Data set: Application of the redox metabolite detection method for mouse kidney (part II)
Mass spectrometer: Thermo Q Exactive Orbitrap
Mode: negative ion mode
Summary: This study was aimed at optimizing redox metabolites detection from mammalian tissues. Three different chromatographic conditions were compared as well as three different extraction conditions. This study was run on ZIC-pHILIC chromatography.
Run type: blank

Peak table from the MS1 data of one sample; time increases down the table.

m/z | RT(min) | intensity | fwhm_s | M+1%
72.970 | 12.72 | 3.4e4 | 70 | -
116.080 | 12.72 | 3.3e4 | 22 | -
362.867 | 12.72 | 3.0e4 | 9 | -
150.002 | 12.72 | 2.9e4 | 11 | -
316.848 | 12.72 | 2.6e4 | 7 | -
315.849 | 12.72 | 2.5e4 | 9 | -
172.143 | 12.75 | 3.5e4 | 26 | -
122.033 | 12.75 | 3.5e4 | 24 | -
300.904 | 12.75 | 3.3e4 | 15 | -
196.936 | 12.75 | 3.3e4 | 15 | -
77.970 | 12.75 | 3.0e4 | 20 | -
76.991 | 12.75 | 2.4e4 | 9 | -
354.870 | 12.75 | 2.4e4 | 7 | -
236.870 | 12.81 | 5.6e4 | 17 | -
143.035 | 12.83 | 3.6e4 | 20 | -
169.087 | 12.83 | 3.6e4 | 17 | -
127.040 | 12.83 | 3.0e4 | 24 | -
382.858 | 12.83 | 3.0e4 | 9 | -
388.835 | 12.83 | 2.5e4 | 11 | -
134.047 | 12.86 | 5.6e4 | 94 | -
242.873 | 12.86 | 5.4e4 | 28 | -
135.045 | 12.86 | 5.2e4 | 133 | -
239.871 | 12.86 | 5.1e4 | 17 | -
168.949 | 12.86 | 3.3e4 | 24 | -
436.828 | 12.86 | 3.2e4 | 11 | -
272.894 | 12.86 | 3.1e4 | 7 | -
170.082 | 12.86 | 2.7e4 | 22 | -
369.856 | 12.86 | 2.4e4 | 11 | -
181.959 | 12.86 | 2.4e4 | 15 | -
94.984 | 12.90 | 4.0e4 | 13 | -
155.071 | 12.90 | 3.8e4 | 52 | -
238.128 | 12.90 | 3.8e4 | 36 | -
392.864 | 12.90 | 3.6e4 | 21 | 35
183.103 | 12.90 | 3.4e4 | 13 | -
179.056 | 12.90 | 3.0e4 | 20 | -
291.895 | 12.90 | 2.7e4 | 15 | -
163.076 | 12.90 | 2.6e4 | 11 | -
169.135 | 12.90 | 2.6e4 | 13 | -
295.138 | 12.90 | 2.4e4 | 9 | -
241.145 | 12.93 | 4.5e4 | 13 | -
450.817 | 12.93 | 3.3e4 | 19 | -
391.909 | 12.93 | 2.9e4 | 11 | -
350.860 | 12.93 | 2.4e4 | 28 | -
112.999 | 12.97 | 5.4e4 | 115 | -
219.940 | 12.97 | 3.7e4 | 22 | -
199.134 | 12.97 | 2.9e4 | 9 | -
428.839 | 12.97 | 2.9e4 | 9 | -
131.071 | 12.97 | 2.7e4 | 13 | -
194.082 | 13.01 | 4.7e4 | 13 | -
326.188 | 13.01 | 3.5e4 | 24 | -
254.906 | 13.01 | 2.7e4 | 13 | -
255.901 | 13.04 | 5.6e4 | 9 | -
111.045 | 13.04 | 4.3e4 | 24 | -
300.904 | 13.04 | 3.5e4 | 11 | -
282.252 | 13.04 | 3.4e4 | 10 | -
175.025 | 13.04 | 2.7e4 | 17 | -
150.002 | 13.04 | 2.6e4 | 11 | -
154.015 | 13.04 | 2.4e4 | 17 | -
320.865 | 13.04 | 2.4e4 | 4 | -
382.859 | 13.08 | 3.3e4 | 7 | -
116.080 | 13.08 | 3.1e4 | 9 | -
334.880 | 13.08 | 3.0e4 | 9 | -
187.098 | 13.08 | 2.9e4 | 17 | -
105.056 | 13.08 | 2.9e4 | 31 | -
428.826 | 13.08 | 2.9e4 | 11 | -
206.047 | 13.08 | 2.7e4 | 9 | -
169.123 | 13.08 | 2.6e4 | 26 | -
291.895 | 13.08 | 2.4e4 | 12 | -
247.931 | 13.10 | 2.4e4 | 11 | -
150.938 | 13.12 | 5.6e4 | 116 | -
182.010 | 13.12 | 4.4e4 | 15 | -
74.991 | 13.12 | 4.2e4 | 81 | -
221.182 | 13.12 | 4.1e4 | 10 | -
141.092 | 13.12 | 4.0e4 | 35 | -
299.914 | 13.12 | 3.9e4 | 7 | -
110.025 | 13.12 | 3.6e4 | 37 | -
200.174 | 13.12 | 3.4e4 | 17 | -
352.867 | 13.12 | 3.1e4 | 3 | -
138.988 | 13.12 | 3.1e4 | 15 | -
254.926 | 13.12 | 2.8e4 | 35 | -
235.904 | 13.15 | 4.2e4 | 9 | -
94.984 | 13.15 | 4.0e4 | 11 | -
117.056 | 13.15 | 3.7e4 | 31 | -
298.047 | 13.15 | 2.9e4 | 9 | -
114.020 | 13.15 | 2.8e4 | 50 | -
160.936 | 13.15 | 2.6e4 | 15 | -
163.077 | 13.15 | 2.5e4 | 11 | -
341.869 | 13.15 | 2.4e4 | 9 | -
143.035 | 13.19 | 3.7e4 | 11 | -
542.791 | 13.19 | 2.4e4 | 24 | -
160.949 | 13.23 | 4.4e4 | 13 | -
145.014 | 13.23 | 3.2e4 | 44 | -
348.883 | 13.23 | 2.9e4 | 9 | -
353.201 | 13.23 | 2.9e4 | 9 | -
93.019 | 13.23 | 2.5e4 | 20 | -
319.899 | 13.26 | 4.2e4 | 7 | -
107.050 | 13.26 | 3.7e4 | 63 | -
312.172 | 13.26 | 3.7e4 | 17 | -
116.035 | 13.26 | 3.5e4 | 22 | -
224.166 | 13.26 | 3.3e4 | 4 | -
321.895 | 13.26 | 3.1e4 | 15 | -
306.859 | 13.26 | 2.8e4 | 9 | -
322.872 | 13.26 | 2.7e4 | 7 | -
366.845 | 13.26 | 2.7e4 | 9 | -
234.922 | 13.28 | 5.0e4 | 7 | -
150.002 | 13.30 | 3.1e4 | 17 | -
96.988 | 13.30 | 2.7e4 | 15 | -
94.984 | 13.33 | 3.8e4 | 24 | -
349.861 | 13.33 | 3.5e4 | 10 | -
182.010 | 13.33 | 3.4e4 | 11 | -
99.009 | 13.33 | 3.2e4 | 20 | -
219.940 | 13.33 | 2.9e4 | 17 | -
170.082 | 13.33 | 2.6e4 | 22 | -
247.912 | 13.33 | 2.4e4 | 9 | -
234.933 | 13.37 | 5.2e4 | 9 | -
99.045 | 13.37 | 4.4e4 | 72 | -
227.071 | 13.37 | 3.1e4 | 16 | -
224.166 | 13.37 | 3.1e4 | 12 | -
378.858 | 13.37 | 2.6e4 | 13 | -
117.056 | 13.41 | 4.0e4 | 28 | -
157.051 | 13.41 | 3.5e4 | 46 | -
137.024 | 13.41 | 3.4e4 | 11 | -
168.949 | 13.41 | 2.7e4 | 17 | -
344.877 | 13.41 | 2.5e4 | 9 | -
228.205 | 13.44 | 2.6e4 | 7 | -
266.151 | 13.44 | 2.6e4 | 9 | -
288.894 | 13.44 | 2.4e4 | 24 | -
196.936 | 13.48 | 4.7e4 | 35 | -
91.040 | 13.48 | 4.1e4 | 131 | -
356.861 | 13.48 | 4.0e4 | 5 | -
223.134 | 13.48 | 3.7e4 | 5 | -
199.098 | 13.48 | 3.7e4 | 24 | -
185.118 | 13.48 | 3.6e4 | 20 | -
206.937 | 13.48 | 3.3e4 | 46 | -
105.056 | 13.48 | 3.3e4 | 13 | -
127.040 | 13.48 | 3.1e4 | 26 | -
520.811 | 13.48 | 2.8e4 | 7 | -
141.092 | 13.52 | 3.8e4 | 13 | -
154.087 | 13.52 | 3.8e4 | 98 | -
110.025 | 13.52 | 2.7e4 | 26 | -
220.887 | 13.52 | 2.4e4 | 10 | -
182.956 | 13.55 | 4.5e4 | 9 | -
160.949 | 13.55 | 4.5e4 | 41 | -
255.901 | 13.55 | 3.8e4 | 5 | -
111.009 | 13.55 | 3.7e4 | 28 | -
311.902 | 13.55 | 3.4e4 | 15 | -
187.098 | 13.55 | 3.3e4 | 13 | -
227.071 | 13.55 | 3.3e4 | 7 | -
253.144 | 13.55 | 3.2e4 | 7 | -
262.153 | 13.55 | 2.4e4 | 7 | -
309.174 | 13.55 | 2.4e4 | 7 | -
291.895 | 13.59 | 3.9e4 | 7 | -
299.913 | 13.59 | 3.5e4 | 8 | -
274.880 | 13.59 | 3.5e4 | 9 | -
239.871 | 13.59 | 3.1e4 | 9 | -
247.912 | 13.59 | 2.9e4 | 8 | -
242.961 | 13.59 | 2.5e4 | 7 | -
175.025 | 13.62 | 3.2e4 | 13 | -
182.931 | 13.62 | 3.1e4 | 20 | -
138.988 | 13.62 | 3.1e4 | 41 | -
355.188 | 13.62 | 2.8e4 | 9 | -
221.182 | 13.66 | 3.1e4 | 20 | -
520.811 | 13.66 | 3.0e4 | 9 | -
304.861 | 13.66 | 2.8e4 | 20 | -
131.071 | 13.66 | 2.8e4 | 17 | -
356.861 | 13.66 | 2.4e4 | 13 | -
137.024 | 13.70 | 3.3e4 | 13 | -
122.025 | 13.70 | 3.3e4 | 37 | -
121.041 | 13.70 | 2.7e4 | 25 | -
226.908 | 13.70 | 2.7e4 | 4 | -
260.918 | 13.70 | 2.6e4 | 9 | -
236.105 | 13.70 | 2.4e4 | 15 | -
182.010 | 13.73 | 4.1e4 | 30 | -
150.002 | 13.73 | 3.3e4 | 22 | -
439.826 | 13.73 | 2.5e4 | 7 | -
255.901 | 13.77 | 4.3e4 | 7 | -
220.147 | 13.77 | 4.0e4 | 26 | -
114.020 | 13.77 | 3.8e4 | 20 | -
380.863 | 13.77 | 3.7e4 | 7 | -
408.900 | 13.77 | 3.4e4 | 27 | -
196.936 | 13.77 | 2.9e4 | 20 | -
378.858 | 13.77 | 2.7e4 | 9 | -
510.876 | 13.77 | 2.5e4 | 15 | -
260.879 | 13.77 | 2.5e4 | 9 | -
154.960 | 13.81 | 5.8e4 | 39 | -
156.952 | 13.81 | 3.7e4 | 127 | -
442.833 | 13.81 | 3.2e4 | 8 | -
370.869 | 13.81 | 2.9e4 | 26 | -
291.895 | 13.81 | 2.6e4 | 11 | -
371.067 | 13.84 | 4.0e4 | 9 | -
169.098 | 13.84 | 3.9e4 | 44 | -
94.977 | 13.84 | 3.7e4 | 13 | -
276.901 | 13.84 | 3.6e4 | 7 | -
160.970 | 13.84 | 3.2e4 | 15 | -
348.883 | 13.84 | 2.6e4 | 11 | -
102.056 | 13.88 | 5.0e4 | 39 | -
410.825 | 13.88 | 4.7e4 | 14 | -
234.932 | 13.88 | 4.7e4 | 13 | -
103.040 | 13.88 | 3.6e4 | 21 | -
450.817 | 13.88 | 3.5e4 | 23 | -
